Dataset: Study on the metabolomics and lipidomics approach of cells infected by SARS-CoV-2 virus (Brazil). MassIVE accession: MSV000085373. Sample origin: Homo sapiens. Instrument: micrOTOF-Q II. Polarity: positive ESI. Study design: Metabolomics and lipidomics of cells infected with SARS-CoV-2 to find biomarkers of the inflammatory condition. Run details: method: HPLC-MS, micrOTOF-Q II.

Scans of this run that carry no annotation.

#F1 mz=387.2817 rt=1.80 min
Ion m/z	Relative intensity
91.0516	21
97.0561	43
105.0629	19
107.0813	18
109.0596	100
129.0405	22
137.1018	18
253.1922	23
271.2138	50
383.8632	27

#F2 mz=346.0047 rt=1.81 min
Ion m/z	Relative intensity
97.0671	56
98.0825	18
112.0944	66
113.1347	15
115.9799	16
202.1101	15
299.1008	15
302.0187	100
302.1322	17
303.0160	21

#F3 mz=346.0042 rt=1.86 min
Ion m/z	Relative intensity
99.0897	20
105.0262	11
111.0861	29
112.0956	95
135.9916	26
160.0481	19
284.2367	24
302.0208	100
303.0349	18
304.0209	24

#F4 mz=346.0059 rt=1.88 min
Ion m/z	Relative intensity
97.0703	31
112.0928	48
113.0954	31
113.9633	30
158.0190	34
302.0205	100
304.0120	35
313.2550	28
344.0819	28
346.0030	43

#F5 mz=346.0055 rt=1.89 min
Ion m/z	Relative intensity
98.0749	20
99.0811	33
102.1220	13
112.0982	42
113.1029	31
162.0522	11
174.0046	16
258.0071	12
302.0256	100
308.9992	12

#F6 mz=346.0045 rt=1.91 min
Ion m/z	Relative intensity
98.0788	32
99.0866	23
112.0941	89
116.9499	22
121.0646	21
130.9552	43
258.0339	47
301.0096	25
302.0132	100
303.8572	21

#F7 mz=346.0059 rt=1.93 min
Ion m/z	Relative intensity
97.0736	21
101.9653	20
103.9678	15
111.0847	15
112.0959	100
145.9792	16
169.9649	16
302.0139	60
303.0185	39
346.0087	52

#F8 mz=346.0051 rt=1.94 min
Ion m/z	Relative intensity
97.0679	16
111.0894	19
112.0961	29
119.9703	20
127.9726	14
136.0582	23
287.0765	16
302.0136	100
303.0103	18
304.8235	15

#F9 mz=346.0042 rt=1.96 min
Ion m/z	Relative intensity
95.0806	24
99.0882	69
112.0964	100
114.9678	23
116.9832	20
137.0334	22
258.0152	26
284.9714	19
297.0948	20
302.0237	91

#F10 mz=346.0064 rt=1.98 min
Ion m/z	Relative intensity
97.0737	15
99.0871	20
112.0974	53
114.9641	15
116.9813	14
128.9791	17
157.9886	14
288.0702	17
302.0147	100
303.0087	14

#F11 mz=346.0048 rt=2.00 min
Ion m/z	Relative intensity
96.0563	18
112.1002	31
112.9874	31
125.9704	13
154.0197	16
275.8902	12
302.0129	100
303.0215	19
317.2282	28
323.8469	39

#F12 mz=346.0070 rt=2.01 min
Ion m/z	Relative intensity
93.0668	22
97.0719	34
98.9762	15
111.1115	14
113.0987	16
113.9861	21
133.9883	15
258.0223	42
300.0091	17
302.0238	100

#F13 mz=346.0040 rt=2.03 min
Ion m/z	Relative intensity
97.0646	51
111.0775	20
112.0951	51
116.9813	23
220.0041	13
293.9232	20
300.0167	27
302.0183	100
303.0153	17
304.0384	26

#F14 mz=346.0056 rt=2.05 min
Ion m/z	Relative intensity
97.0678	58
98.0771	28
112.0914	100
113.9572	32
114.9724	23
132.9824	22
164.9708	22
185.9931	23
259.0305	38
302.0262	71

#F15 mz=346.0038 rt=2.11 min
Ion m/z	Relative intensity
99.0898	10
101.9544	12
112.0969	25
127.9761	15
130.9572	11
173.1716	15
258.0217	30
258.2430	12
302.0209	100
303.0187	19

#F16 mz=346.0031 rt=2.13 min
Ion m/z	Relative intensity
95.0507	27
97.0630	19
107.9472	21
110.0638	18
111.0882	43
112.0969	83
116.9486	22
157.0191	29
258.0410	20
302.0139	100

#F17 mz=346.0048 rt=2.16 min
Ion m/z	Relative intensity
97.0768	19
111.0836	34
112.0954	54
114.9920	16
117.9716	16
134.9692	19
148.0036	16
259.0237	24
302.0166	100
303.0433	37

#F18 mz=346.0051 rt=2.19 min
Ion m/z	Relative intensity
95.0536	23
97.0680	41
111.0793	34
112.1046	34
113.1120	31
126.8609	15
142.9601	17
302.0080	100
305.0271	20
305.2342	16

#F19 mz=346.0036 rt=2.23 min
Ion m/z	Relative intensity
95.0580	13
102.0519	19
111.0877	16
112.0986	100
112.9664	18
157.0007	20
259.0157	20
302.0141	33
302.1503	19
346.0078	26

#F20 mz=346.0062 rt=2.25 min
Ion m/z	Relative intensity
97.0744	100
99.0791	36
111.0954	63
112.1032	61
128.9660	34
146.9588	30
172.0625	36
293.1022	41
302.0263	77
306.8463	35

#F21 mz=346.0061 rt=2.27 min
Ion m/z	Relative intensity
95.9696	13
97.0684	15
99.0840	12
111.0901	11
112.0328	11
112.0920	46
148.0138	11
150.9799	15
259.0166	12
302.0142	100

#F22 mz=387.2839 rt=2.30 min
Ion m/z	Relative intensity
97.0530	13
99.0714	11
109.0654	25
132.0760	12
269.9225	12
271.2076	34
290.2097	13
324.0025	7
355.0057	14
387.2849	100

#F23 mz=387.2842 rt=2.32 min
Ion m/z	Relative intensity
97.0577	39
101.0582	10
107.0508	13
107.1225	10
109.0535	16
135.1178	12
283.0150	15
289.2392	12
355.0441	12
387.2863	100

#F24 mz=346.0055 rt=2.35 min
Ion m/z	Relative intensity
97.0695	25
102.9519	20
112.0945	72
112.9858	23
113.0979	70
157.0173	24
258.0187	20
277.0376	23
300.0808	24
302.0197	100

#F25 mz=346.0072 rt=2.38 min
Ion m/z	Relative intensity
97.9604	24
112.0957	43
113.1027	31
115.9795	30
258.0395	75
260.0136	31
288.0694	26
302.0247	100
344.0107	31
346.0108	70

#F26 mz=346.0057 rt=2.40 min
Ion m/z	Relative intensity
99.0865	36
112.0973	53
116.9904	13
136.9688	12
145.9790	12
163.9954	16
300.0539	12
302.0204	100
303.0362	15
305.8465	17

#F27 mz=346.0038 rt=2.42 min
Ion m/z	Relative intensity
97.0690	43
111.0905	49
112.1040	100
132.9776	23
258.0273	59
261.0257	29
298.8600	16
302.0169	26
303.0136	18
329.0073	19

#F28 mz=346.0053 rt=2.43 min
Ion m/z	Relative intensity
96.9562	31
97.0738	100
98.0765	83
112.1039	65
131.9613	35
133.9880	38
302.0143	88
302.1049	35
303.0173	59
305.1797	31

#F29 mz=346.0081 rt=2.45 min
Ion m/z	Relative intensity
97.0667	10
99.0853	10
105.9353	9
108.9603	12
112.0954	30
143.9958	9
258.0391	11
284.0384	17
302.0143	100
305.1099	9

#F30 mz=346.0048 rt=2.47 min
Ion m/z	Relative intensity
97.0730	29
98.0806	23
99.0955	27
109.0703	23
111.9621	21
112.0993	100
258.0261	65
284.2813	17
302.0233	77
303.0629	13

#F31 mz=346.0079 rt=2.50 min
Ion m/z	Relative intensity
95.0491	18
97.1008	17
99.0860	16
100.9861	17
112.0900	32
114.9616	15
116.9814	15
132.9732	15
302.0234	100
303.0714	18

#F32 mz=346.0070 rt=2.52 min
Ion m/z	Relative intensity
97.0702	36
104.9781	15
111.1015	17
114.9633	11
145.9765	14
147.9823	15
154.0054	16
186.0410	13
302.0188	100
303.0259	24

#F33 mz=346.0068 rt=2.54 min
Ion m/z	Relative intensity
105.0630	14
111.0937	15
112.0961	61
115.9780	17
189.0201	15
258.0230	24
275.8314	14
299.9663	15
302.0206	100
303.0128	32

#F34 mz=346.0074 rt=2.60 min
Ion m/z	Relative intensity
97.0700	25
102.0524	24
112.0937	74
113.1172	20
131.0001	20
143.9729	23
166.0409	30
258.0188	39
276.0353	20
302.0227	100

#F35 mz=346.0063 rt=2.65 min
Ion m/z	Relative intensity
98.0849	21
99.9454	22
103.9548	20
112.0969	48
120.9779	22
127.9943	20
300.0397	19
302.0219	100
304.0237	23
327.9543	20

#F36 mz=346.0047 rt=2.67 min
Ion m/z	Relative intensity
97.0653	27
98.0808	20
101.9617	26
111.0863	23
113.1244	20
117.0061	19
243.0020	20
300.0221	18
302.0183	100
346.0032	23

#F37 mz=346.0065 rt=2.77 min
Ion m/z	Relative intensity
98.0744	14
98.9394	14
99.0923	28
112.0978	29
186.0124	13
258.0396	13
290.0233	18
301.0242	9
302.0197	100
303.0145	15

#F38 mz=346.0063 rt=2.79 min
Ion m/z	Relative intensity
97.0689	51
102.9671	39
111.0928	53
112.1034	83
115.9708	38
172.0368	35
249.2513	31
258.0280	100
302.0197	97
303.0262	35

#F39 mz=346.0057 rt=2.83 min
Ion m/z	Relative intensity
100.9536	19
111.0845	19
112.0947	100
113.1234	21
114.1008	16
130.9958	15
258.0167	35
302.0111	46
302.1197	12
303.0247	42

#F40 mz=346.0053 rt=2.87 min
Ion m/z	Relative intensity
95.0523	21
97.0744	23
99.0361	28
112.0953	100
133.9850	25
189.0225	23
302.0219	92
303.0173	24
309.1203	22
344.1039	22

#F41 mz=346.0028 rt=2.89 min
Ion m/z	Relative intensity
84.9488	16
97.0733	41
111.0909	42
112.0944	100
142.9876	25
148.9790	16
299.0396	18
302.0178	95
302.2328	12
346.0076	11

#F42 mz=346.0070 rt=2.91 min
Ion m/z	Relative intensity
97.0780	19
99.0959	26
112.0979	56
136.0875	22
234.0852	22
258.0383	35
284.0149	17
297.3022	9
302.0188	100
303.0833	13

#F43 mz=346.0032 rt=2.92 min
Ion m/z	Relative intensity
98.0773	19
100.0849	17
111.0902	15
112.0972	33
127.9752	17
155.9911	17
284.0989	15
300.0323	14
302.0130	100
324.9387	16

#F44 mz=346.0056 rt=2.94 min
Ion m/z	Relative intensity
99.0856	26
112.0992	51
114.9308	30
128.9456	28
142.9928	25
156.0940	29
214.0753	28
258.0323	50
302.0119	100
303.0209	40

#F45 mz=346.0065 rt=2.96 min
Ion m/z	Relative intensity
111.0909	87
113.1024	20
128.9589	28
135.9674	23
258.0238	100
261.0329	14
300.0298	31
302.0273	94
303.0376	39
309.7669	31

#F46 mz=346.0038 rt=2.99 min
Ion m/z	Relative intensity
97.0747	38
111.0867	36
112.0960	100
113.0982	20
115.9744	16
201.0049	12
302.0118	30
303.0214	24
327.0497	11
346.0000	15

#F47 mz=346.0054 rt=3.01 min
Ion m/z	Relative intensity
97.0718	35
112.0957	69
116.9483	17
118.9496	20
231.0419	17
258.0256	24
262.0427	17
302.0294	100
303.0145	45
327.0400	19

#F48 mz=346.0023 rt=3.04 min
Ion m/z	Relative intensity
97.0694	19
100.9502	21
105.0429	16
110.0773	20
111.0880	18
112.0996	100
258.0301	19
302.0162	93
303.0208	35
346.0068	41

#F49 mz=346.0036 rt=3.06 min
Ion m/z	Relative intensity
97.0820	29
111.0896	27
112.0963	41
113.9542	20
115.1167	19
134.0006	15
134.9636	21
285.0115	20
300.1047	20
302.0143	100

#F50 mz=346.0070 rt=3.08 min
Ion m/z	Relative intensity
97.9629	24
99.9429	45
111.0852	66
112.1001	71
257.1102	34
258.0132	22
258.1407	27
259.0312	29
302.0121	100
303.0116	92

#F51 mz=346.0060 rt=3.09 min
Ion m/z	Relative intensity
81.0387	17
97.0717	32
98.0715	18
99.0917	18
112.1028	40
116.9896	17
289.1860	18
300.0522	18
302.0212	100
303.0114	22

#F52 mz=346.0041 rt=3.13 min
Ion m/z	Relative intensity
84.9525	14
95.0533	12
97.0687	14
99.9345	13
111.9990	12
112.0955	28
114.9759	13
193.0133	16
302.0150	100
303.0204	22

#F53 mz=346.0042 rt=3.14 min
Ion m/z	Relative intensity
112.0959	42
113.0997	37
115.9647	23
131.9840	12
154.0152	19
157.0116	17
174.0453	18
179.1986	12
302.0078	100
303.0170	24

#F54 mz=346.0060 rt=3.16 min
Ion m/z	Relative intensity
97.0679	40
99.0894	29
111.0903	32
112.1049	100
258.0323	29
301.7065	22
302.0156	84
303.0217	51
305.0688	42
332.9375	21

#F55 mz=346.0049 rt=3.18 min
Ion m/z	Relative intensity
98.0741	22
111.0876	19
115.9730	25
129.9529	19
145.9759	23
146.9539	17
258.0245	41
259.0536	16
302.0137	100
303.0286	80

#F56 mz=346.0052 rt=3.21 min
Ion m/z	Relative intensity
97.0800	20
98.0800	20
99.0936	46
102.9766	25
111.0946	19
113.1123	25
116.9785	24
264.8480	26
287.0018	22
302.0243	100

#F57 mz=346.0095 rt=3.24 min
Ion m/z	Relative intensity
99.9382	20
111.0845	71
112.1296	36
130.9652	36
131.9743	35
258.0291	69
261.9795	31
281.8472	24
288.0413	20
302.0211	100

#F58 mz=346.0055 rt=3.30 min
Ion m/z	Relative intensity
111.0865	23
112.1022	100
113.0951	27
113.9518	24
126.9636	25
171.0234	23
254.0092	21
258.0231	54
302.0287	53
303.0424	59

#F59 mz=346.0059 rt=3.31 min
Ion m/z	Relative intensity
97.0748	37
98.0754	32
112.1031	87
112.9871	27
113.1049	29
257.2513	38
258.0305	32
259.0192	51
302.0267	100
342.8553	26

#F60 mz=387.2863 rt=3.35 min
Ion m/z	Relative intensity
97.0569	59
105.0629	14
109.0740	30
110.0626	16
115.9978	12
271.2066	20
290.2499	11
335.0157	11
368.9578	14
387.2910	100

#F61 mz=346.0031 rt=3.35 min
Ion m/z	Relative intensity
99.0765	22
110.9727	23
111.0983	29
114.9667	26
133.9661	30
258.0212	37
284.0340	23
302.0144	100
303.0132	37
309.1810	24

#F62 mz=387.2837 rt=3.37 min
Ion m/z	Relative intensity
107.0808	12
109.0655	23
110.0678	20
271.1990	13
272.1989	17
289.2358	10
290.2133	10
311.0424	10
357.0542	12
387.2841	100

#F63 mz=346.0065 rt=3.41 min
Ion m/z	Relative intensity
96.9711	27
97.0706	24
99.0852	23
111.1109	47
112.1007	74
113.0892	22
145.9883	22
258.0215	34
302.0182	100
305.0449	22

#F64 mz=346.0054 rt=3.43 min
Ion m/z	Relative intensity
111.0858	40
112.0952	71
198.1312	26
258.0125	31
265.0324	27
302.0235	100
302.9254	23
303.0269	18
306.2336	24
310.0368	27

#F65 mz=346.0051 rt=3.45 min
Ion m/z	Relative intensity
97.0668	32
98.0688	15
111.0823	26
112.0947	100
125.0506	16
258.0364	9
302.0137	71
303.0260	14
327.9916	16
343.1983	6

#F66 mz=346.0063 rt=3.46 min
Ion m/z	Relative intensity
98.0775	30
99.0850	27
111.0855	55
112.0941	74
115.9831	29
128.9430	26
149.9752	25
302.0242	100
303.1094	24
346.0033	32

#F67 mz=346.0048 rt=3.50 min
Ion m/z	Relative intensity
97.0678	6
103.0440	28
111.0916	34
112.0928	100
131.0037	17
258.0144	22
301.8626	12
302.0016	27
303.0093	36
326.8635	20

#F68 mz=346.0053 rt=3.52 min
Ion m/z	Relative intensity
97.0720	98
99.9445	42
110.9702	24
112.0966	70
113.1184	29
117.9487	39
189.7821	27
258.0375	49
302.0200	100
303.0441	34

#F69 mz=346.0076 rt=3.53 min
Ion m/z	Relative intensity
95.0624	23
97.0695	57
99.0827	20
111.0895	74
112.0902	55
113.9532	24
114.1056	29
258.0218	24
264.8154	22
302.0273	100

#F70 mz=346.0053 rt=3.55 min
Ion m/z	Relative intensity
95.0533	24
97.0705	20
102.9502	28
111.0832	39
112.0931	89
131.0014	21
258.0314	40
259.0277	22
302.0215	100
303.0168	53

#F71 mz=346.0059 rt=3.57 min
Ion m/z	Relative intensity
97.0705	35
111.0876	51
112.0946	52
113.1093	29
114.9318	22
133.9873	24
258.0302	61
299.0459	22
302.0200	100
302.1229	28

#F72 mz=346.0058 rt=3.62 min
Ion m/z	Relative intensity
97.0708	48
100.0917	22
111.0816	17
112.1201	38
171.0133	17
186.0381	17
258.0437	40
302.0128	100
302.1094	22
303.0210	20

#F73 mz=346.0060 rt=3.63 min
Ion m/z	Relative intensity
97.0737	14
101.9782	9
111.0943	9
112.1012	47
232.0491	9
258.0300	9
284.0197	9
300.0347	9
302.0177	100
303.0217	10

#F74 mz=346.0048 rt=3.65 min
Ion m/z	Relative intensity
99.0824	19
101.9631	26
112.0949	64
113.0992	22
136.0476	24
262.9680	23
265.0890	27
289.0006	20
302.0221	100
344.0350	20

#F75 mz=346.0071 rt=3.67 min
Ion m/z	Relative intensity
97.0710	64
111.0869	51
112.0950	100
113.1063	27
122.9513	23
258.0338	46
277.0869	23
285.0247	25
302.0295	71
303.0234	44

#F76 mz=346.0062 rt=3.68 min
Ion m/z	Relative intensity
89.9320	23
96.0584	26
97.0660	39
99.0871	48
112.0959	89
145.0040	22
258.0248	37
302.0224	100
303.0197	24
304.0935	24

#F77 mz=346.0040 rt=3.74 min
Ion m/z	Relative intensity
48.9595	21
97.0706	50
98.0662	23
99.0874	58
107.9391	32
111.1008	26
112.0942	51
113.1107	30
302.0144	76
303.0293	100

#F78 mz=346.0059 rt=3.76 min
Ion m/z	Relative intensity
98.0833	11
104.9605	6
111.9781	9
112.0966	59
115.9787	17
133.9853	9
257.7410	6
258.0228	13
300.0369	13
302.0145	100

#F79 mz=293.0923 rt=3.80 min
Ion m/z	Relative intensity
103.9586	11
114.0491	100
115.0603	18
132.0662	22
160.0536	26

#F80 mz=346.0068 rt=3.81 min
Ion m/z	Relative intensity
95.0582	24
99.0897	21
112.0915	27
113.9747	22
114.9317	19
116.9349	31
156.9924	22
258.0326	31
262.9539	30
302.0217	100

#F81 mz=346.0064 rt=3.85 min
Ion m/z	Relative intensity
99.0853	26
112.0985	64
113.1020	51
133.9813	19
137.0538	26
258.0314	100
300.0238	19
300.8550	20
302.0193	80
303.0209	41

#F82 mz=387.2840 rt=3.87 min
Ion m/z	Relative intensity
97.0579	100
99.0751	32
105.0768	28
109.0644	96
111.0373	54
271.2094	79
272.2063	58
289.2151	25
293.0362	28
337.0114	40

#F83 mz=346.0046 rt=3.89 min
Ion m/z	Relative intensity
97.0683	53
101.9657	19
112.0986	65
114.9809	22
258.0273	51
259.0345	23
301.9076	10
302.0124	100
303.0540	15
342.0119	17

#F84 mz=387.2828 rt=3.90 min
Ion m/z	Relative intensity
97.0550	17
98.0604	10
99.9646	11
101.0596	10
105.0735	11
109.0715	22
271.2175	23
289.2085	16
306.8560	12
387.2855	100

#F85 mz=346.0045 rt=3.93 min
Ion m/z	Relative intensity
97.0699	40
98.9766	27
111.0863	29
112.0997	94
117.9863	40
149.9566	30
258.0261	100
299.9216	24
302.0157	96
303.0204	69

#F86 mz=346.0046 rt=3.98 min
Ion m/z	Relative intensity
97.0799	51
111.1052	31
112.0981	100
114.9369	27
156.0761	31
256.0042	25
300.0220	25
302.0122	77
302.9962	67
304.0405	32

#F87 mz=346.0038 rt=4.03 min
Ion m/z	Relative intensity
95.0630	25
97.0702	32
99.0774	40
102.0234	31
105.0240	26
111.0808	52
112.0981	100
113.0993	31
302.0171	74
346.0040	41

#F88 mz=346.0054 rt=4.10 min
Ion m/z	Relative intensity
89.9353	43
97.0721	54
98.0789	38
111.0902	45
112.0968	100
112.9895	29
229.9925	47
258.0282	51
302.0258	84
302.1195	35

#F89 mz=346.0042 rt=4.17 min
Ion m/z	Relative intensity
98.0798	17
110.0955	15
112.0958	58
114.9767	15
116.9744	13
146.9534	15
154.0298	13
159.0279	19
302.0197	100
303.0210	28

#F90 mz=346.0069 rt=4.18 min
Ion m/z	Relative intensity
98.0884	20
101.9548	19
111.0882	36
112.0907	30
131.9749	18
136.0549	21
302.0177	100
303.0410	30
304.0720	23
321.9133	15

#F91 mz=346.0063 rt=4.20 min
Ion m/z	Relative intensity
97.0673	33
99.0846	30
111.0871	25
112.0994	81
112.9805	25
116.9424	25
172.0291	30
302.0228	100
303.0287	58
346.0031	27

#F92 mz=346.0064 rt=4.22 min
Ion m/z	Relative intensity
97.0730	42
99.9298	18
111.0841	45
112.0987	62
258.0139	24
265.1457	10
302.0176	100
307.2582	19
329.0002	24
346.0067	15

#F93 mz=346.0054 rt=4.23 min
Ion m/z	Relative intensity
97.0202	14
98.0663	34
99.1013	15
111.0901	16
112.0928	67
114.0492	30
115.0572	16
258.0193	18
302.0227	100
304.0288	28

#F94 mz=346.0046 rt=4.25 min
Ion m/z	Relative intensity
111.0883	30
112.1007	59
132.9849	23
157.0128	27
264.9617	27
278.0425	24
283.0139	23
294.9200	32
302.0216	100
303.0254	48

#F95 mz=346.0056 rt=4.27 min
Ion m/z	Relative intensity
97.9706	15
98.0772	25
99.0941	14
111.0840	17
112.0947	83
114.9879	15
174.0399	14
302.0172	100
321.0542	20
346.0037	23

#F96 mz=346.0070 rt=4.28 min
Ion m/z	Relative intensity
97.0689	79
99.0899	23
108.9782	21
112.1054	100
131.0000	15
258.0382	55
277.3410	11
302.0292	46
304.0053	21
346.0103	19

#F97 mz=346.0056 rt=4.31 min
Ion m/z	Relative intensity
97.0686	25
107.0453	32
111.0825	49
112.1028	44
113.9874	26
173.0476	28
238.8463	27
259.0095	32
302.0143	100
303.1183	53

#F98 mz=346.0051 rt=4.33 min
Ion m/z	Relative intensity
96.0657	22
97.0749	26
98.0761	27
99.0881	20
111.1236	20
112.0998	55
131.0395	21
134.0177	18
150.1491	17
302.0222	100

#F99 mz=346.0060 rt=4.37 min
Ion m/z	Relative intensity
99.0892	26
99.9821	23
102.9641	24
111.0890	22
112.0975	79
258.0303	23
259.0264	30
284.0219	27
302.0159	100
303.0159	24

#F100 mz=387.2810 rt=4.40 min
Ion m/z	Relative intensity
97.0558	12
105.0644	12
109.0594	11
110.0694	13
111.1070	9
272.2079	10
294.8969	9
323.9956	15
354.0317	9
387.2776	100

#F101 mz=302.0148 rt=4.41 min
Ion m/z	Relative intensity
72.1057	5
95.0793	35
102.0851	100
280.1561	9

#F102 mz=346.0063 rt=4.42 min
Ion m/z	Relative intensity
97.0691	15
111.0778	13
111.9872	13
112.0963	78
113.1055	14
114.9621	20
145.9696	17
261.9870	13
302.0129	100
307.1802	19

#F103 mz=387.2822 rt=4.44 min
Ion m/z	Relative intensity
97.0617	34
101.0524	21
109.0590	29
110.0623	28
229.0766	31
271.2084	61
302.0287	25
337.0081	27
355.0355	24
387.2843	100

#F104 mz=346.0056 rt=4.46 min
Ion m/z	Relative intensity
97.0684	19
112.0953	50
258.0288	19
259.0412	9
264.8155	8
287.9928	13
302.0175	100
303.0100	30
304.0320	12
326.8580	19

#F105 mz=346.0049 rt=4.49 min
Ion m/z	Relative intensity
97.0733	15
98.0766	22
99.0867	19
107.9485	16
112.0985	23
113.0991	16
128.9804	17
133.9808	16
302.0245	100
303.0086	17

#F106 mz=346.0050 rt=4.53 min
Ion m/z	Relative intensity
84.9600	23
99.0889	20
100.9513	25
111.1087	23
112.0928	9
117.9738	22
269.9455	23
302.0194	100
304.0298	15
346.0006	25

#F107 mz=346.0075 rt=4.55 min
Ion m/z	Relative intensity
98.0809	30
99.0840	33
111.0866	30
112.0969	81
113.1015	35
144.9546	29
258.0268	47
302.0182	100
324.3667	44
346.0060	37

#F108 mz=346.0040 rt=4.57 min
Ion m/z	Relative intensity
106.0317	19
112.0962	90
113.9711	19
116.9782	18
127.9736	21
168.0329	19
202.1103	20
254.9726	22
259.0362	18
302.0111	100

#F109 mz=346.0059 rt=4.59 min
Ion m/z	Relative intensity
96.9582	33
105.0636	17
112.0976	50
113.0960	8
258.0323	46
300.0131	12
302.0224	100
303.0354	23
306.9361	14
329.9622	16

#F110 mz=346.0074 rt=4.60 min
Ion m/z	Relative intensity
97.0700	94
100.0893	25
111.0475	29
112.1221	50
115.9718	27
256.0554	40
258.0924	27
261.0063	27
302.0160	100
303.0289	29

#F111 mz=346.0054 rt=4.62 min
Ion m/z	Relative intensity
99.0940	20
112.1055	27
112.9818	15
130.9947	15
136.0624	18
150.9023	14
258.0168	33
289.8575	22
302.0167	100
305.0246	18

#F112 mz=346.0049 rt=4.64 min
Ion m/z	Relative intensity
95.0505	10
97.0734	22
99.0914	15
112.0940	63
119.0437	10
256.8350	5
285.0125	11
302.0135	100
303.0148	14
323.8615	11

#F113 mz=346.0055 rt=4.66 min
Ion m/z	Relative intensity
111.0896	26
111.9558	30
112.1128	67
125.0738	27
130.9759	29
146.0008	36
176.9832	26
258.0444	31
302.0047	100
303.0226	41

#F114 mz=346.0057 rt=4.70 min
Ion m/z	Relative intensity
97.0709	12
104.0350	12
112.0982	17
113.0690	11
128.9614	11
258.0260	26
259.0266	10
302.0178	100
303.0448	19
346.0084	10

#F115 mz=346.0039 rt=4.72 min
Ion m/z	Relative intensity
99.0971	17
100.0117	16
111.0890	21
112.0950	52
156.0950	18
171.0180	14
258.0331	18
302.0139	100
303.0193	36
304.9148	25

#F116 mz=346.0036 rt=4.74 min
Ion m/z	Relative intensity
99.0897	42
111.0819	100
112.0899	34
115.9680	81
137.0338	62
156.9954	38
300.0302	37
302.0199	100
303.0119	39
346.0056	38

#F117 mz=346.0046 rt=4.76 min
Ion m/z	Relative intensity
99.0979	18
111.0849	21
112.0966	100
113.1047	16
114.9363	20
129.9871	19
133.9529	19
300.0146	14
302.0178	94
323.8729	16

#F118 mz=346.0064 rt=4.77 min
Ion m/z	Relative intensity
99.0975	23
100.9583	30
102.9766	22
112.0974	75
113.9626	26
133.9950	23
140.9787	23
157.0042	26
258.0247	100
302.0125	98
